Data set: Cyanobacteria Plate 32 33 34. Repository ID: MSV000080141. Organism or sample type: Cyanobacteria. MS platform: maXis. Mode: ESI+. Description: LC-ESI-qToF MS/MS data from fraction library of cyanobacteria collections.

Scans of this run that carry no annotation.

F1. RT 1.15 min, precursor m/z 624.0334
mass, RelativeIntensity
289.9430, 2
290.9284, 3
291.9358, 2
311.9478, 4
329.9572, 2
331.9561, 2
351.9604, 3
352.9494, 2
353.9505, 2
391.9761, 3
393.9695, 8
413.9720, 5
415.9684, 3
455.9884, 8
457.9836, 4
475.9929, 5
477.9904, 8
540.0059, 12
541.0066, 6
558.0184, 6
622.0293, 100
622.1219, 3

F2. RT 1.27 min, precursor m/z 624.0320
mass, RelativeIntensity
245.9321, 3
247.9339, 5
268.9238, 3
269.9362, 3
287.9449, 4
289.9435, 4
331.9491, 3
353.9557, 3
391.9787, 3
393.9707, 4
411.9865, 5
413.9771, 5
415.9729, 5
455.9856, 6
457.9826, 3
475.9909, 6
477.9885, 7
540.0089, 11
541.0061, 3
558.0124, 10
622.0306, 100
624.0399, 3

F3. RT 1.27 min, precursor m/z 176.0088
mass, RelativeIntensity
97.9914, 5
101.0026, 20
106.9991, 27
116.0051, 100
117.0011, 17
117.9989, 10
125.0109, 27
137.0025, 29
137.9997, 5
146.0072, 53
147.0053, 10
148.0029, 8

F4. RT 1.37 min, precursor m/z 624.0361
mass, RelativeIntensity
185.9805, 4
232.9267, 3
287.9500, 5
288.9406, 3
289.9420, 3
290.0001, 3
290.9270, 3
291.9435, 3
309.9490, 3
331.9536, 9
351.9568, 7
352.9549, 4
393.9654, 7
395.9585, 6
413.9766, 4
455.9868, 6
475.9926, 8
477.9896, 6
540.0039, 15
541.0131, 3
558.0162, 7
622.0295, 100

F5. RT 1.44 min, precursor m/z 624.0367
mass, RelativeIntensity
245.9333, 2
269.9371, 2
270.9820, 2
287.9469, 4
289.9419, 3
311.9463, 3
329.9575, 3
331.9500, 3
333.9500, 2
391.9832, 3
393.9703, 8
411.9870, 2
414.9718, 2
415.9713, 3
455.9904, 6
475.9975, 3
477.9922, 5
478.9865, 2
540.0056, 12
558.0229, 5
622.0294, 100
624.0294, 4

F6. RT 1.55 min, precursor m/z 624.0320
mass, RelativeIntensity
191.9583, 5
245.9371, 3
269.9377, 3
290.9326, 3
291.9352, 3
292.9198, 3
331.9557, 6
349.9626, 3
351.9600, 4
372.9526, 3
393.9696, 12
395.9617, 3
413.9785, 5
415.9720, 7
455.9900, 8
475.9922, 7
477.9881, 10
540.0037, 13
541.0063, 5
558.0195, 4
621.9267, 3
622.0288, 100

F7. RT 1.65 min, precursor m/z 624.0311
mass, RelativeIntensity
204.9771, 2
206.9668, 2
287.9409, 2
288.9207, 2
288.9919, 2
289.9399, 5
290.9240, 3
291.9425, 4
331.9587, 4
351.9589, 3
371.9613, 3
393.9696, 6
413.9724, 5
415.9729, 3
455.9793, 6
457.9789, 3
475.9908, 6
477.9901, 6
540.0043, 10
558.0175, 5
622.0289, 100
624.0336, 4

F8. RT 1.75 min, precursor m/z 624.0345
mass, RelativeIntensity
172.0976, 2
246.9161, 2
269.9398, 2
287.9412, 2
289.9447, 3
290.9279, 2
309.9541, 2
311.9491, 3
331.9512, 5
349.9582, 2
351.9601, 8
373.9663, 2
393.9655, 9
415.9735, 4
455.9862, 3
457.9849, 2
475.9949, 2
477.9899, 9
540.0027, 11
558.0148, 8
622.0300, 100
624.0341, 2

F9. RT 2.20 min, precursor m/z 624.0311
mass, RelativeIntensity
125.9902, 5
267.9405, 3
269.9365, 7
287.9516, 4
288.9321, 3
291.9359, 3
309.9527, 5
329.9551, 3
333.9418, 3
334.9324, 3
373.9709, 3
393.9723, 8
413.9738, 7
415.9777, 3
455.9867, 8
457.9804, 3
475.9932, 7
477.9909, 7
540.0095, 14
558.0173, 7
622.0279, 100
624.0286, 6

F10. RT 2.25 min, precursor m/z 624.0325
mass, RelativeIntensity
287.9467, 3
289.9406, 3
292.9218, 3
331.9518, 4
332.9438, 2
336.9560, 3
351.9570, 4
352.9448, 2
371.9703, 3
373.9612, 3
391.9747, 5
393.9710, 7
413.9706, 3
415.9766, 5
455.9854, 4
457.9816, 3
475.9941, 4
477.9875, 7
540.0052, 12
541.0079, 2
558.0159, 3
622.0280, 100

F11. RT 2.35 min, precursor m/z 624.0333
mass, RelativeIntensity
186.9619, 3
204.9769, 3
243.9434, 3
287.9469, 3
331.9509, 2
333.9460, 4
350.9485, 3
373.9669, 4
391.9698, 3
393.9721, 4
394.9659, 4
413.9748, 7
415.9627, 3
455.9843, 4
475.9934, 10
477.9914, 5
494.0057, 3
540.0059, 12
541.0041, 5
558.0138, 5
622.0278, 100
624.0345, 4

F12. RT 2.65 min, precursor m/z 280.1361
mass, RelativeIntensity
97.0122, 4
103.0534, 6
105.0716, 8
117.0686, 8
118.0748, 5
139.0445, 5
149.0450, 8
152.0516, 9
153.0598, 7
198.0194, 7
222.0814, 5
224.1057, 6
250.1236, 4
278.0818, 9
278.1810, 6
280.1365, 100

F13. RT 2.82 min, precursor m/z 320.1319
mass, RelativeIntensity
97.0270, 13
109.0678, 5
119.0838, 9
140.0528, 9
162.9720, 9
166.0679, 7
168.0436, 9
318.1731, 5
320.1308, 100

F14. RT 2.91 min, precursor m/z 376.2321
mass, RelativeIntensity
105.0702, 4
131.0853, 3
152.0533, 14
153.0608, 4
166.0688, 11
178.0688, 5
180.0472, 4
202.0685, 4
203.0762, 5
204.0840, 9
216.0848, 8
218.0996, 3
220.0794, 19
228.0838, 3
230.1002, 4
242.1001, 4
256.1153, 5
282.1314, 4
324.1776, 5
342.1888, 12
343.1910, 4
374.2182, 100

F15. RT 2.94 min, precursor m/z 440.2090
mass, RelativeIntensity
140.0538, 24
152.0528, 64
154.0670, 19
166.0675, 33
168.0481, 46
178.0680, 15
194.0628, 16
208.0792, 18
238.0898, 24
280.1352, 36
372.1631, 17
376.2255, 16
386.1815, 20
392.2245, 19
404.1900, 30
408.2147, 15
420.1841, 16
422.1949, 67
423.1986, 16
424.2123, 31
438.2337, 36
440.2088, 100

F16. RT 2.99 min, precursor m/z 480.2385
mass, RelativeIntensity
152.0542, 3
180.0438, 2
202.1202, 15
203.1246, 3
250.1292, 6
262.1215, 3
274.1614, 3
311.1207, 3
352.2202, 8
358.2175, 6
368.2168, 3
376.2305, 6
384.2466, 3
400.2431, 2
401.2493, 2
408.2150, 2
450.2304, 2
460.2516, 3
462.2320, 3
478.1864, 2
478.2303, 5
480.2398, 100

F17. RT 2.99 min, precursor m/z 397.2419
mass, RelativeIntensity
91.0528, 3
97.0111, 8
105.0700, 3
107.0849, 4
131.0849, 2
140.0524, 3
152.0530, 4
153.0582, 3
166.0679, 6
181.0913, 3
345.2049, 4
358.2181, 3
359.2230, 6
360.2158, 3
362.2171, 3
376.2291, 23
377.2333, 100
378.2297, 31
379.2304, 7
394.2375, 21
395.2435, 85
397.2387, 6

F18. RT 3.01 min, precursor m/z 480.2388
mass, RelativeIntensity
134.0536, 3
135.0610, 3
189.1120, 3
202.1198, 10
203.1239, 3
204.1142, 2
208.0776, 2
246.0881, 3
250.1257, 3
251.1246, 19
252.1285, 5
258.1420, 3
352.2210, 5
369.2304, 3
376.2310, 4
384.2582, 3
386.2304, 4
430.2922, 3
464.2396, 3
478.2208, 4
478.2629, 4
480.2387, 100

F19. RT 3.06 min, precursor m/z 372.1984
mass, RelativeIntensity
105.0717, 47
152.0551, 38
153.0602, 35
154.0741, 45
172.1139, 77
190.0680, 35
194.0622, 31
195.0797, 26
204.0788, 43
208.0837, 45
216.0860, 27
220.0800, 37
230.0985, 35
290.1599, 42
305.1038, 27
324.1833, 36
326.1940, 46
340.1743, 32
356.1682, 47
356.1989, 70
370.1687, 26
372.2013, 100

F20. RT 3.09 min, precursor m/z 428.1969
mass, RelativeIntensity
117.0691, 10
140.0298, 11
152.0524, 17
153.0585, 19
154.0648, 10
166.0681, 36
167.0750, 12
194.0625, 13
208.0788, 16
224.1111, 25
236.0752, 11
358.1716, 14
376.1779, 11
389.1934, 16
390.2003, 19
407.2079, 22
408.2078, 40
409.2099, 16
410.1902, 28
426.1848, 100
426.2310, 50
428.1921, 68

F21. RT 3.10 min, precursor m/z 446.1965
mass, RelativeIntensity
147.0772, 5
152.0518, 6
153.0594, 12
159.0810, 8
164.1120, 4
166.0677, 7
168.0457, 7
169.0564, 8
172.0570, 6
201.0446, 4
224.1105, 8
236.0726, 8
256.1347, 8
280.1357, 7
393.2036, 6
398.2100, 19
412.1974, 8
425.2250, 6
428.1784, 5
430.1862, 5
444.2112, 20
446.1964, 100

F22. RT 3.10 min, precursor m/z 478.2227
mass, RelativeIntensity
152.0520, 6
168.0496, 7
169.0497, 5
202.1196, 13
208.0798, 8
216.1389, 4
256.1353, 5
276.1048, 5
287.1593, 8
289.1803, 4
318.1992, 5
340.1745, 5
344.2060, 5
370.2296, 5
376.2278, 6
390.2087, 5
398.2277, 4
458.2175, 5
462.2255, 4
476.2095, 10
476.2447, 18
478.2234, 100

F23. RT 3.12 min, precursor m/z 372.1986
mass, RelativeIntensity
97.0112, 58
121.0657, 37
126.0374, 40
140.0560, 29
152.0527, 43
169.0979, 28
191.0724, 29
192.0900, 35
194.0616, 46
216.0894, 31
220.0807, 59
268.1125, 47
282.1358, 28
288.1946, 33
292.0992, 38
340.1750, 37
342.1881, 74
344.2035, 39
354.1338, 38
356.1668, 65
358.2111, 65
372.2019, 100

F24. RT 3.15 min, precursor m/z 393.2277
mass, RelativeIntensity
97.0110, 9
105.0695, 6
137.0395, 7
140.0522, 21
152.0522, 18
153.0586, 6
166.0676, 7
178.0670, 5
204.0813, 5
216.0821, 7
342.1841, 6
356.1669, 12
357.1681, 5
373.2023, 12
374.1783, 19
374.2142, 100
375.1861, 6
375.2169, 34
376.2260, 20
390.2078, 17
391.2112, 79
393.2263, 61

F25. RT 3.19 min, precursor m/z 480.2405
mass, RelativeIntensity
97.0114, 7
105.0703, 3
107.0854, 3
117.0756, 3
119.0869, 3
129.0674, 3
131.0850, 4
137.0408, 3
140.0524, 3
157.1031, 4
166.0711, 4
301.1367, 3
344.2009, 3
358.2212, 18
359.2231, 6
360.2124, 4
376.2311, 100
377.2329, 31
378.2306, 9
462.2299, 3
478.2230, 18
480.2402, 13

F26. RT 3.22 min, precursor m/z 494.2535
mass, RelativeIntensity
97.0118, 9
131.0851, 10
166.0703, 6
179.0727, 8
181.0908, 11
202.1172, 18
208.0769, 12
219.1021, 9
222.0924, 12
250.1376, 9
276.1398, 9
358.1845, 7
361.2661, 7
374.2294, 7
376.2292, 31
392.2149, 8
414.2036, 8
452.7048, 7
476.2593, 7
491.1993, 6
492.2616, 20
494.2557, 100

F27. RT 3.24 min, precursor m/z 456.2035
mass, RelativeIntensity
152.0517, 24
153.0591, 14
168.0471, 100
169.0526, 21
180.0461, 9
182.0635, 9
184.0426, 13
194.0646, 8
202.0504, 9
208.0804, 15
209.0826, 9
218.0611, 8
234.0963, 8
236.0734, 11
238.0887, 13
358.1831, 8
410.1928, 22
412.1955, 8
436.2129, 8
438.2203, 7
454.1944, 9
456.2020, 29

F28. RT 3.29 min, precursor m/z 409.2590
mass, RelativeIntensity
97.0101, 11
140.0518, 9
152.0530, 22
153.0594, 8
154.0685, 11
166.0682, 8
168.0483, 10
194.0623, 11
208.0788, 24
340.1732, 18
358.1830, 18
358.2162, 9
372.1999, 30
376.2307, 100
377.2331, 28
378.2293, 7
390.2100, 59
391.2132, 16
406.2395, 8
407.2070, 8
407.2428, 33
409.2607, 19

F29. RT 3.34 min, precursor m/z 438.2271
mass, RelativeIntensity
140.0510, 18
152.0533, 45
153.0600, 28
166.0299, 21
166.0688, 100
168.0480, 43
184.0416, 81
194.0628, 21
208.0798, 30
232.0773, 18
236.0736, 20
238.0891, 23
356.1668, 22
376.2307, 19
388.1966, 37
390.2090, 36
392.2242, 28
406.2025, 40
410.1919, 19
420.1834, 25
420.2158, 28
438.2280, 55

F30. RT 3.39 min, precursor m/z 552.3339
mass, RelativeIntensity
138.0358, 32
140.0515, 16
152.0529, 13
153.0616, 25
166.0684, 63
180.0822, 16
181.0924, 17
194.0957, 15
195.1093, 17
224.1081, 17
262.1233, 14
263.1260, 13
280.1364, 77
281.1396, 16
344.2036, 12
374.2125, 17
390.2041, 19
392.2256, 35
410.2334, 100
411.2360, 21
550.3157, 19
552.3292, 17

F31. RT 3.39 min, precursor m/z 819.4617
mass, RelativeIntensity
155.0836, 9
166.0689, 11
169.0994, 10
344.2047, 24
358.2193, 19
359.2136, 8
360.2206, 9
360.2536, 11
374.2163, 20
375.2179, 12
376.2294, 100
377.2296, 22
390.1998, 8
394.2377, 30
408.2181, 13
416.2267, 8
430.2042, 19
444.1853, 13
446.1945, 9
816.4286, 11
817.4436, 21
819.4618, 72

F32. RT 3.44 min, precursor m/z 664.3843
mass, RelativeIntensity
152.0536, 10
153.0644, 6
166.0661, 9
180.0823, 9
224.1082, 20
240.1031, 6
250.1243, 7
251.1294, 7
258.1084, 6
278.1198, 8
280.1367, 13
282.1444, 6
376.2334, 9
392.2242, 9
394.2477, 6
428.1878, 10
430.2023, 100
431.2071, 19
661.3448, 6
662.3188, 10
662.3818, 6
664.3815, 12

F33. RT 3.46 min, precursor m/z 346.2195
mass, RelativeIntensity
129.0672, 9
131.0846, 6
140.0523, 11
152.0543, 6
162.0352, 4
166.0715, 4
169.0599, 4
180.0444, 6
189.1257, 4
206.1065, 5
208.0794, 6
218.0985, 8
237.1701, 4
328.2144, 7
336.1602, 3
337.1641, 3
344.2055, 4
346.2206, 100

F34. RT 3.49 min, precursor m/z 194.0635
mass, RelativeIntensity
114.0399, 7
121.1012, 4
125.0282, 6
150.0387, 7
151.0621, 5
153.0263, 11
163.0377, 4
194.0630, 100

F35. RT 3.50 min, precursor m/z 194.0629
mass, RelativeIntensity
99.0262, 7
114.0901, 4
124.0212, 7
150.0387, 16
151.0431, 5
166.0681, 9
194.0636, 100

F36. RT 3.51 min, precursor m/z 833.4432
mass, RelativeIntensity
135.0312, 4
141.0696, 4
171.1149, 6
194.0997, 3
224.1111, 6
374.2124, 9
375.2234, 5
376.1964, 4
376.2339, 4
386.1895, 4
390.2052, 5
392.2232, 4
393.2355, 4
408.2227, 4
409.2260, 3
428.1538, 3
428.1872, 11
430.2023, 100
431.2024, 13
444.1792, 4
831.4236, 8
833.4443, 8

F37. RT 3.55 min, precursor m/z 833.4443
mass, RelativeIntensity
141.0354, 15
144.0895, 8
358.2181, 15
359.1714, 9
360.2501, 17
374.2129, 13
375.2124, 13
376.2290, 21
390.2083, 17
392.2184, 13
408.2198, 18
412.2007, 9
414.2083, 10
428.1892, 32
430.2018, 100
431.2014, 22
444.1779, 26
445.1835, 11
446.1970, 16
815.4404, 9
831.4319, 22
833.4488, 31

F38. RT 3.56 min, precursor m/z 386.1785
mass, RelativeIntensity
117.0684, 21
133.0617, 18
133.0944, 18
140.0524, 100
151.0211, 33
152.0558, 33
153.0638, 29
154.0667, 37
166.0696, 22
173.0578, 20
181.0927, 21
194.0988, 19
208.0788, 26
216.0783, 21
232.0753, 34
246.0939, 19
260.1427, 22
275.1060, 33
332.1250, 41
347.1513, 33
356.1626, 36
370.1837, 23

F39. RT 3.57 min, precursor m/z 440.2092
mass, RelativeIntensity
131.0822, 16
150.0377, 15
152.0531, 53
153.0597, 18
156.0472, 19
168.0472, 100
169.0521, 24
170.0424, 17
178.0692, 19
180.0481, 17
182.0631, 24
208.0793, 46
232.0774, 16
236.0723, 17
388.1963, 21
406.1634, 15
406.2005, 31
420.1814, 20
424.1692, 39
438.1938, 19
438.2294, 15
440.2029, 29

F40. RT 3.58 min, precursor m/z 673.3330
mass, RelativeIntensity
100.0754, 8
140.0517, 8
166.0672, 12
170.0779, 8
191.1065, 9
194.0987, 8
250.1420, 49
251.1471, 13
252.1479, 10
266.1180, 26
282.1140, 12
360.2348, 8
372.2051, 11
376.2291, 8
390.2075, 38
391.2117, 10
392.2198, 12
442.1890, 10
444.1795, 13
670.2958, 8
670.3774, 8
673.3322, 100

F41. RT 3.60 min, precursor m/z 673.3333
mass, RelativeIntensity
97.0093, 5
105.0688, 9
140.0535, 5
151.0790, 5
159.0805, 6
161.0943, 4
168.1014, 7
177.0759, 3
202.0862, 3
203.0858, 4
224.1115, 3
250.1427, 32
251.1455, 6
252.1464, 3
266.1187, 3
268.1349, 3
372.1949, 4
390.2108, 17
391.2112, 7
392.2165, 3
671.3209, 6
673.3331, 100

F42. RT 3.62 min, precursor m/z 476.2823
mass, RelativeIntensity
97.0096, 5
105.0666, 5
119.0840, 7
129.0692, 11
139.0568, 6
140.0493, 6
146.1034, 6
149.0947, 7
152.0550, 6
172.1076, 5
216.0863, 6
344.2120, 6
358.2188, 39
359.2206, 9
374.2119, 7
376.2293, 100
377.2318, 21
378.2250, 6
458.2662, 6
459.2732, 5
474.2248, 10
476.2832, 68

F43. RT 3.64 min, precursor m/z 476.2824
mass, RelativeIntensity
105.0677, 9
105.0877, 4
117.0706, 6
129.0711, 4
134.0982, 4
137.0422, 4
139.0570, 3
140.0513, 5
143.0920, 4
145.0993, 5
149.0377, 4
155.0865, 4
173.1364, 4
344.2021, 7
358.2177, 30
359.2204, 6
376.2314, 100
377.2335, 15
378.2315, 7
458.2703, 10
474.2235, 8
476.2831, 68

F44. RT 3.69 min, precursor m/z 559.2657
mass, RelativeIntensity
91.0565, 5
97.0101, 8
105.0694, 6
139.0592, 7
140.0515, 8
144.0939, 5
152.0517, 5
166.0320, 9
167.0338, 5
184.0433, 16
185.0483, 5
232.1175, 5
262.1259, 5
344.2028, 6
358.2190, 25
359.2216, 9
376.2304, 100
377.2337, 32
378.2314, 14
407.2115, 5
557.2474, 5
559.2636, 34

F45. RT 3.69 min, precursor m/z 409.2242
mass, RelativeIntensity
152.0529, 43
153.0591, 31
161.0972, 19
166.0680, 35
194.0627, 37
208.0787, 67
209.0845, 17
232.0798, 39
233.0835, 33
236.0715, 17
280.1367, 15
340.1717, 20
357.1703, 35
358.1811, 29
359.1858, 18
375.1802, 17
389.1950, 37
390.2092, 74
391.2112, 27
406.2036, 15
407.2059, 100
409.2209, 24

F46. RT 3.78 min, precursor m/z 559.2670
mass, RelativeIntensity
91.0542, 2
97.0109, 4
105.0705, 5
117.0705, 2
119.0856, 3
121.1007, 2
129.0701, 2
131.0855, 2
134.0966, 3
139.0578, 5
140.0535, 5
145.1022, 3
166.0315, 5
166.0679, 3
184.0423, 19
344.2040, 5
358.2204, 25
359.2251, 6
376.2317, 100
377.2335, 25
378.2324, 8
559.2666, 29

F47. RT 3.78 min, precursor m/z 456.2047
mass, RelativeIntensity
95.0514, 8
97.0091, 6
125.9999, 6
127.0070, 6
138.0361, 7
140.0517, 10
152.0530, 19
153.0300, 11
154.0670, 11
168.0475, 100
169.0515, 7
178.0664, 6
182.0637, 20
190.0688, 13
206.0648, 7
208.0784, 11
236.0775, 9
238.0862, 11
254.0850, 11
326.1033, 6
390.2096, 8
456.2061, 18

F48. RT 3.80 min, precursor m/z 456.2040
mass, RelativeIntensity
91.0553, 10
97.0085, 7
125.9999, 16
140.0513, 12
142.0477, 7
152.0518, 21
153.0586, 12
162.0336, 9
167.0369, 10
168.0470, 100
169.0505, 21
180.0451, 7
181.0546, 9
182.0637, 10
194.0619, 8
195.0642, 9
208.0801, 7
220.0793, 9
224.1136, 7
254.0825, 12
438.1486, 7
456.1993, 27

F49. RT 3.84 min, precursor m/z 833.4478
mass, RelativeIntensity
100.0754, 5
131.0877, 5
145.1012, 8
152.0523, 6
157.1003, 5
166.0684, 9
358.2164, 8
374.2108, 6
376.2282, 21
388.1897, 5
390.2037, 11
392.2259, 10
408.2215, 8
422.2014, 6
428.1862, 100
429.1883, 22
430.1837, 6
437.1903, 13
438.1968, 5
815.4470, 6
831.4272, 11
833.4511, 11

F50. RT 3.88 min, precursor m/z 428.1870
mass, RelativeIntensity
119.0834, 9
121.0687, 6
140.0544, 12
152.0549, 21
153.0607, 16
155.0527, 10
166.0680, 8
169.0509, 10
178.0660, 9
208.0807, 6
209.0843, 8
220.0807, 6
222.0788, 13
250.1272, 5
262.1292, 5
296.1096, 7
312.1261, 7
376.2231, 7
394.2291, 7
404.2432, 6
426.1691, 11
428.1873, 100

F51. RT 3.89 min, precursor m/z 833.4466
mass, RelativeIntensity
166.0695, 7
168.0514, 6
224.1077, 5
290.1711, 5
345.1991, 5
358.2187, 10
360.1985, 6
360.2482, 7
374.2108, 7
376.2356, 23
377.2327, 11
378.2231, 6
388.1940, 6
390.2091, 7
392.2279, 8
426.1655, 8
428.1853, 100
429.1901, 30
430.1989, 30
815.4462, 6
831.4370, 6
833.4579, 17

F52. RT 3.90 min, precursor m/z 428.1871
mass, RelativeIntensity
97.0082, 5
107.0846, 5
119.0854, 7
138.0369, 6
140.0500, 5
152.0544, 5
153.0623, 4
166.0675, 7
166.0939, 3
168.0498, 4
194.0670, 6
208.0803, 8
220.0757, 5
224.1127, 4
232.0782, 5
280.1383, 4
358.1809, 5
358.2253, 5
391.2049, 4
392.2048, 8
426.1783, 4
428.1864, 100

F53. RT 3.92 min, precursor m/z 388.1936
mass, RelativeIntensity
145.1026, 11
147.0794, 11
149.0235, 20
152.0517, 17
158.0946, 11
178.0694, 12
204.0828, 21
205.0874, 14
206.0987, 17
218.0989, 14
222.0624, 13
232.0792, 18
354.1580, 11
356.1662, 18
356.2039, 10
358.2193, 100
359.2205, 16
372.1985, 34
374.2119, 18
377.2334, 15
386.1784, 14
388.1928, 35

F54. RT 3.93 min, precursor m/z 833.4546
mass, RelativeIntensity
152.0539, 6
222.0900, 5
225.1114, 5
232.1128, 5
250.1240, 5
356.1668, 5
358.2172, 6
359.2278, 6
374.2159, 7
376.2307, 27
389.2001, 6
390.2061, 8
392.2230, 7
406.2018, 7
408.2234, 7
409.2218, 6
422.1922, 5
428.1859, 100
429.1882, 25
430.2024, 11
831.4316, 12
833.4438, 22

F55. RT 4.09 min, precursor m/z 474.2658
mass, RelativeIntensity
91.0525, 5
130.0722, 5
140.0487, 6
143.0841, 8
152.0547, 9
157.0977, 5
161.0951, 24
194.1006, 8
208.0801, 7
209.1214, 9
217.1093, 5
249.0903, 5
272.1578, 6
280.1327, 7
342.1836, 7
358.2200, 10
374.2131, 33
375.2151, 6
376.2281, 9
413.1566, 8
472.2144, 16
474.2664, 100

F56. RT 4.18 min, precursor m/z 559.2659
mass, RelativeIntensity
97.0101, 11
99.0252, 3
114.0371, 3
121.1015, 3
131.0487, 3
137.0980, 4
141.0380, 5
143.0860, 3
149.0994, 5
166.0683, 6
180.0824, 3
181.1018, 4
184.0430, 4
195.1077, 3
224.1109, 5
342.1869, 3
344.2047, 7
358.2183, 9
376.2299, 100
377.2331, 21
378.2220, 7
559.2621, 11

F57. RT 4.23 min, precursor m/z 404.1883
mass, RelativeIntensity
152.0528, 63
153.0592, 38
161.0969, 20
166.0689, 36
178.0677, 28
192.0849, 24
194.0629, 36
204.0810, 20
208.0783, 26
220.0774, 22
222.0935, 27
260.1092, 21
338.1581, 30
354.1512, 26
356.1676, 30
370.1844, 26
372.1642, 28
374.2107, 30
386.1813, 26
388.1934, 100
390.2103, 28
404.1877, 83

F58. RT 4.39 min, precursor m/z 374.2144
mass, RelativeIntensity
99.0266, 8
107.0496, 10
109.0670, 5
119.0869, 5
131.0827, 9
146.1085, 8
152.0498, 9
161.0956, 15
166.0689, 8
168.0511, 6
180.0455, 7
184.0410, 5
258.1228, 5
342.1796, 7
356.2014, 5
358.2094, 8
372.2119, 8
374.2147, 100

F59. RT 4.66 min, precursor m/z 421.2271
mass, RelativeIntensity
138.0354, 14
140.0529, 15
150.0362, 15
150.0913, 19
152.0533, 26
153.0595, 17
168.0487, 42
178.0687, 27
178.1216, 39
182.0644, 37
192.0827, 20
194.0618, 35
194.0988, 20
208.0783, 43
222.0934, 27
340.1749, 20
358.1837, 16
372.1962, 24
376.2262, 17
390.2088, 100
391.2120, 26
402.1739, 35

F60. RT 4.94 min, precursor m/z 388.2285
mass, RelativeIntensity
97.0107, 18
129.0674, 21
141.0673, 11
149.0260, 10
152.0540, 39
162.0347, 16
163.0453, 13
166.0715, 11
178.0679, 100
179.0725, 16
192.0791, 13
216.0858, 21
217.0885, 10
272.1081, 17
288.1423, 17
340.1727, 50
342.1890, 22
358.1819, 91
372.2002, 68
373.2040, 17
374.2096, 28
388.2309, 75

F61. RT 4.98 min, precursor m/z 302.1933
mass, RelativeIntensity
105.0741, 5
140.0492, 5
148.1137, 3
152.0521, 7
166.0674, 3
181.0933, 3
196.0266, 6
302.1938, 100

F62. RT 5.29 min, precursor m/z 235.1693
mass, RelativeIntensity
179.1058, 28
235.1689, 100

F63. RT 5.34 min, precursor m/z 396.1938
mass, RelativeIntensity
117.0714, 6
128.0621, 5
137.0397, 5
140.0531, 10
148.0711, 5
152.0515, 6
166.0674, 10
167.0754, 5
180.0802, 8
182.0963, 6
220.0782, 5
251.1312, 4
274.1548, 5
278.1183, 5
280.1420, 5
296.2939, 18
358.2184, 6
362.1618, 5
376.2292, 7
390.2075, 6
394.1967, 100
396.1942, 48
